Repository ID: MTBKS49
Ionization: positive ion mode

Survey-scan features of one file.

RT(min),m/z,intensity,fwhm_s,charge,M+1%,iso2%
12.13,725.234,3.8e1,4,-,-,-
12.13,522.749,3.7e1,15,-,-,-
12.14,689.249,1.4e2,17,1,58,-
12.14,140.994,9.6e1,6,-,-,-
12.15,685.259,4.6e1,16,-,-,-
12.15,709.229,4.5e1,3,-,-,-
12.16,674.230,1.1e2,14,-,-,-
12.17,691.228,9.9e1,7,-,-,-
12.17,703.269,7.1e1,6,-,-,-
12.17,686.268,4.7e1,4,-,-,-
12.17,723.226,4.7e1,8,-,-,-
12.17,409.273,4.6e1,13,-,-,-
12.17,672.264,3.8e1,6,-,-,-
12.17,775.471,3.6e1,6,1,69,-
12.18,674.219,1.3e2,6,-,-,-
12.18,692.218,5.1e1,6,-,-,-
12.18,133.975,5.1e1,23,-,-,-
12.19,660.225,5.4e1,5,-,-,-
12.19,641.268,3.5e1,9,-,-,-
12.19,637.267,1.1e2,25,1,48,-
12.19,707.224,8.8e1,11,1,51,-
12.20,687.275,7.1e1,13,-,-,-
12.20,599.427,6.1e1,16,-,-,-
12.20,669.259,5.8e1,4,-,-,-
12.20,571.472,5.2e1,18,-,-,-
12.20,722.234,4.5e1,7,-,-,-
12.20,523.244,3.7e1,8,-,-,-
12.21,705.256,5.5e1,7,-,-,-
12.21,739.213,4.2e1,3,-,-,-
12.21,454.294,4.1e1,5,-,-,-
12.22,691.232,8.3e1,3,-,-,-
12.23,676.231,8.5e1,16,-,-,-
12.23,600.438,3.9e1,3,-,-,-
12.24,383.256,4.6e1,15,-,-,-
12.24,692.233,4.5e1,11,-,-,-
12.25,141.983,3.9e1,17,-,-,-
12.25,142.988,3.9e1,3,-,-,-
12.26,707.235,6.2e1,3,-,-,-
12.26,669.268,6.1e1,14,-,-,-
12.26,686.279,5.6e1,19,-,-,-
